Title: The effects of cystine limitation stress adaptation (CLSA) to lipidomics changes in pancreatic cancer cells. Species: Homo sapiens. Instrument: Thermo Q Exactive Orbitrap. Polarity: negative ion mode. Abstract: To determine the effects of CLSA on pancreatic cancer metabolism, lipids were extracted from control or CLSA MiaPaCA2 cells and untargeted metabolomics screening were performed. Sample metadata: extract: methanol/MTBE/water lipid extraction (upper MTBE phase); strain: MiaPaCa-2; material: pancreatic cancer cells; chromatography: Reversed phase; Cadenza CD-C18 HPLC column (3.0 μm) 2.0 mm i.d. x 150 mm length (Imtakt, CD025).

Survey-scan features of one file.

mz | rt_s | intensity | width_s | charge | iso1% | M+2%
487.1808 | 776 | 9.4e4 | 126 | - | - | -
264.9918 | 776 | 6.7e4 | 22 | - | - | -
551.2343 | 776 | 5.4e4 | 22 | - | - | -
409.3118 | 776 | 5.0e4 | 35 | - | - | -
232.9448 | 776 | 5.0e4 | 19 | - | - | -
399.1664 | 776 | 4.9e4 | 36 | - | - | -
579.3037 | 776 | 4.8e4 | 35 | - | - | -
564.3458 | 778 | 2.6e5 | 8 | - | - | -
806.5242 | 778 | 9.4e4 | 8 | - | - | -
901.5505 | 778 | 8.8e4 | 8 | - | - | -
333.9385 | 778 | 8.6e4 | 32 | - | - | -
371.0965 | 778 | 6.2e4 | 26 | - | - | -
582.4156 | 780 | 1.3e5 | 10 | - | - | -
429.1389 | 783 | 9.4e4 | 52 | - | - | -
255.1605 | 783 | 5.6e4 | 44 | - | - | -
368.9996 | 783 | 5.0e4 | 16 | - | - | -
179.0357 | 783 | 4.8e4 | 30 | - | - | -
369.3015 | 785 | 1.9e5 | 11 | - | - | -
472.3471 | 785 | 1.6e5 | 10 | - | - | -
167.0722 | 785 | 6.9e4 | 24 | - | - | -
621.2794 | 785 | 6.0e4 | 41 | - | - | -
349.1146 | 785 | 6.0e4 | 8 | - | - | -
860.5721 | 785 | 5.9e4 | 12 | - | - | -
560.3349 | 786 | 3.2e5 | 11 | 1 | 37 | -
628.3237 | 786 | 1.6e5 | 9 | - | - | -
199.1347 | 786 | 6.0e4 | 66 | - | - | -
307.0025 | 786 | 6.0e4 | 38 | - | - | -
579.2673 | 786 | 5.7e4 | 38 | - | - | -
503.1752 | 789 | 9.3e4 | 63 | - | - | -
257.0057 | 789 | 6.5e4 | 53 | - | - | -
471.1860 | 789 | 5.4e4 | 10 | - | - | -
355.2857 | 791 | 1.3e5 | 11 | - | - | -
766.5294 | 791 | 1.1e5 | 14 | 1 | 37 | -
365.1462 | 791 | 5.4e4 | 18 | - | - | -
378.9190 | 791 | 5.2e4 | 49 | - | - | -
527.3952 | 793 | 1.2e5 | 10 | - | - | -
494.3622 | 793 | 8.8e4 | 16 | - | - | -
230.0286 | 793 | 6.6e4 | 56 | - | - | -
153.0203 | 796 | 5.3e4 | 38 | - | - | -
808.5397 | 798 | 3.8e5 | 12 | 1 | 49 | -
190.0154 | 798 | 6.5e4 | 23 | - | - | -
445.1335 | 798 | 5.7e4 | 75 | - | - | -
400.9099 | 798 | 5.5e4 | 18 | - | - | -
792.5450 | 800 | 5.2e5 | 12 | 1 | 41 | -
834.5541 | 800 | 2.9e5 | 26 | 1 | 44 | 15
487.0205 | 800 | 6.8e4 | 27 | - | - | -
577.2514 | 800 | 5.7e4 | 46 | - | - | -
165.0201 | 803 | 7.6e4 | 41 | - | - | -
468.8972 | 803 | 5.2e4 | 9 | - | - | -
321.0183 | 803 | 5.1e4 | 27 | - | - | -
512.4323 | 803 | 4.7e4 | 17 | - | - | -
639.2383 | 805 | 2.1e5 | 12 | - | - | -
333.9384 | 808 | 9.2e4 | 86 | - | - | -
844.9540 | 808 | 6.0e4 | 17 | - | - | -
561.2190 | 808 | 5.8e4 | 60 | - | - | -
297.1347 | 808 | 4.9e4 | 43 | - | - | -
265.9507 | 809 | 8.3e4 | 173 | - | - | -
341.1243 | 809 | 6.4e4 | 19 | - | - | -
159.0083 | 809 | 6.3e4 | 56 | - | - | -
535.2757 | 809 | 4.8e4 | 27 | - | - | -
309.2802 | 813 | 4.9e5 | 11 | - | - | -
355.2858 | 813 | 3.7e5 | 7 | - | - | -
380.1568 | 813 | 1.4e5 | 29 | - | - | -
334.1146 | 813 | 1.3e5 | 21 | - | - | -
465.1983 | 813 | 1.2e5 | 27 | - | - | -
595.2981 | 813 | 1.2e5 | 49 | - | - | -
538.2545 | 813 | 1.2e5 | 15 | - | - | -
357.1193 | 813 | 1.1e5 | 16 | - | - | -
473.2029 | 813 | 1.0e5 | 18 | - | - | -
227.0554 | 813 | 9.6e4 | 21 | - | - | -
331.1036 | 813 | 9.4e4 | 31 | - | - | -
531.2444 | 813 | 9.1e4 | 36 | - | - | -
290.1328 | 813 | 9.1e4 | 21 | - | - | -
417.2135 | 813 | 9.0e4 | 59 | - | - | -
407.1565 | 813 | 8.8e4 | 78 | - | - | -
423.3275 | 813 | 8.8e4 | 33 | - | - | -
255.1240 | 813 | 8.7e4 | 53 | - | - | -
429.2134 | 813 | 7.1e4 | 31 | - | - | -
368.9995 | 813 | 4.8e4 | 29 | - | - | -
333.1196 | 815 | 5.1e5 | 17 | - | - | -
391.1979 | 815 | 4.3e5 | 12 | - | - | -
331.1402 | 815 | 4.0e5 | 24 | - | - | -
217.0722 | 815 | 3.8e5 | 15 | - | - | -
408.1517 | 815 | 3.7e5 | 15 | - | - | -
347.1352 | 815 | 3.7e5 | 16 | - | - | -
189.0411 | 815 | 3.4e5 | 15 | - | - | -
389.1822 | 815 | 3.3e5 | 31 | - | - | -
477.2350 | 815 | 3.2e5 | 16 | - | - | -
289.0931 | 815 | 2.9e5 | 17 | - | - | -
159.9764 | 815 | 2.9e5 | 16 | - | - | -
229.0720 | 815 | 2.9e5 | 18 | - | - | -
403.1618 | 815 | 2.8e5 | 21 | - | - | -
325.3116 | 815 | 2.7e5 | 16 | 1 | 20 | -
493.2296 | 815 | 2.7e5 | 19 | - | - | -
315.1089 | 815 | 2.7e5 | 18 | - | - | -
220.9685 | 815 | 2.7e5 | 15 | - | - | -
481.2291 | 815 | 2.6e5 | 15 | - | - | -
199.0619 | 815 | 2.6e5 | 15 | - | - | -
350.1097 | 815 | 2.5e5 | 15 | - | - | -
245.0668 | 815 | 2.5e5 | 16 | - | - | -
549.2554 | 815 | 2.5e5 | 12 | - | - | -
215.0568 | 815 | 2.4e5 | 18 | - | - | -
447.2241 | 815 | 2.3e5 | 31 | - | - | -
175.0619 | 815 | 2.3e5 | 16 | - | - | -
464.1780 | 815 | 2.3e5 | 15 | - | - | -
465.2344 | 815 | 2.2e5 | 12 | - | - | -
378.1408 | 815 | 2.2e5 | 18 | - | - | -
423.1880 | 815 | 2.2e5 | 15 | - | - | -
271.0823 | 815 | 2.1e5 | 18 | - | - | -
491.2137 | 815 | 2.0e5 | 36 | - | - | -
323.2960 | 815 | 2.0e5 | 19 | - | - | -
519.2451 | 815 | 2.0e5 | 12 | - | - | -
357.1560 | 815 | 2.0e5 | 15 | - | - | -
449.2034 | 815 | 1.9e5 | 16 | - | - | -
521.2607 | 815 | 1.9e5 | 16 | - | - | -
371.1716 | 815 | 1.9e5 | 15 | - | - | -
396.1517 | 815 | 1.9e5 | 15 | - | - | -
440.1779 | 815 | 1.8e5 | 12 | - | - | -
264.9345 | 815 | 1.8e5 | 32 | - | - | -
375.2028 | 815 | 1.8e5 | 16 | - | - | -
466.1938 | 815 | 1.8e5 | 15 | - | - | -
394.1358 | 815 | 1.8e5 | 12 | - | - | -
241.0721 | 815 | 1.7e5 | 17 | - | - | -
428.1879 | 815 | 1.7e5 | 20 | - | - | -
553.2498 | 815 | 1.7e5 | 24 | - | - | -
257.0670 | 815 | 1.7e5 | 15 | - | - | -
454.1936 | 815 | 1.7e5 | 15 | - | - | -
345.1194 | 815 | 1.6e5 | 16 | - | - | -
421.2086 | 815 | 1.5e5 | 29 | - | - | -
445.2084 | 815 | 1.4e5 | 14 | - | - | -
611.2958 | 815 | 1.4e5 | 24 | - | - | -
547.2392 | 815 | 1.3e5 | 21 | - | - | -
526.2145 | 815 | 1.3e5 | 18 | - | - | -
482.1884 | 815 | 1.1e5 | 17 | - | - | -
420.1516 | 815 | 1.1e5 | 18 | - | - | -
505.2656 | 815 | 1.0e5 | 30 | - | - | -
431.2294 | 815 | 9.8e4 | 41 | - | - | -
287.1502 | 815 | 9.5e4 | 30 | - | - | -
451.2191 | 815 | 9.3e4 | 24 | - | - | -
449.2397 | 815 | 8.5e4 | 28 | - | - | -
301.1659 | 815 | 8.2e4 | 31 | - | - | -
233.0670 | 815 | 7.8e4 | 21 | - | - | -
563.2722 | 815 | 7.3e4 | 34 | - | - | -
424.1465 | 815 | 7.2e4 | 17 | - | - | -
275.0774 | 815 | 6.9e4 | 43 | - | - | -
422.1673 | 815 | 6.6e4 | 24 | - | - | -
313.1658 | 815 | 5.9e4 | 29 | - | - | -
313.0926 | 815 | 5.5e4 | 40 | - | - | -
317.0883 | 815 | 5.5e4 | 18 | - | - | -
287.0326 | 815 | 5.2e4 | 19 | - | - | -
401.0420 | 815 | 4.7e4 | 27 | - | - | -
452.1776 | 818 | 3.8e5 | 15 | - | - | -
259.0823 | 818 | 3.4e5 | 18 | - | - | -
190.9292 | 818 | 3.1e5 | 9 | - | - | -
436.1818 | 818 | 2.7e5 | 15 | - | - | -
431.1936 | 818 | 2.6e5 | 18 | - | - | -
187.9425 | 818 | 2.6e5 | 9 | - | - | -
203.0569 | 818 | 2.5e5 | 17 | - | - | -
392.1565 | 818 | 2.3e5 | 15 | - | - | -
232.9319 | 818 | 2.2e5 | 11 | - | - | -
352.1252 | 818 | 2.1e5 | 17 | - | - | -
285.0981 | 818 | 2.0e5 | 17 | - | - | -
229.9375 | 818 | 2.0e5 | 9 | - | - | -
355.0203 | 818 | 1.9e5 | 223 | - | - | -
373.1871 | 818 | 1.9e5 | 21 | - | - | -
343.1402 | 818 | 1.9e5 | 17 | - | - | -
461.2396 | 818 | 1.9e5 | 15 | - | - | -
231.0513 | 818 | 1.6e5 | 16 | - | - | -
371.3171 | 818 | 1.5e5 | 14 | - | - | -
192.9295 | 818 | 1.4e5 | 27 | - | - | -
425.1592 | 818 | 9.1e4 | 11 | - | - | -
468.1726 | 818 | 8.9e4 | 15 | - | - | -
287.0774 | 818 | 8.8e4 | 16 | - | - | -
567.2674 | 818 | 8.5e4 | 29 | - | - | -
438.1621 | 818 | 8.4e4 | 14 | - | - | -
459.1874 | 818 | 8.2e4 | 39 | - | - | -
233.9307 | 818 | 7.9e4 | 16 | - | - | -
341.1611 | 818 | 7.6e4 | 26 | - | - | -
566.2481 | 818 | 7.1e4 | 16 | - | - | -
371.1353 | 818 | 6.2e4 | 29 | - | - | -
436.1466 | 818 | 5.8e4 | 17 | - | - | -
303.0077 | 818 | 4.9e4 | 46 | - | - | -
348.1300 | 818 | 4.8e4 | 24 | - | - | -
496.2041 | 821 | 1.6e5 | 21 | - | - | -
313.1296 | 821 | 1.4e5 | 39 | - | - | -
510.2191 | 821 | 1.4e5 | 21 | - | - | -
450.1986 | 821 | 1.2e5 | 24 | - | - | -
364.1253 | 821 | 1.1e5 | 27 | - | - | -
434.1671 | 821 | 1.1e5 | 19 | - | - | -
149.0253 | 821 | 8.8e4 | 105 | - | - | -
365.1460 | 821 | 8.6e4 | 21 | - | - | -
191.0145 | 821 | 8.1e4 | 33 | - | - | -
746.5009 | 821 | 7.8e4 | 22 | - | - | -
293.1760 | 821 | 7.5e4 | 24 | - | - | -
451.0393 | 821 | 7.4e4 | 94 | - | - | -
346.1593 | 821 | 7.1e4 | 24 | - | - | -
423.0082 | 824 | 7.0e4 | 41 | - | - | -
303.9138 | 824 | 6.6e4 | 17 | - | - | -
153.0566 | 824 | 6.0e4 | 70 | - | - | -
168.9901 | 824 | 6.0e4 | 70 | - | - | -
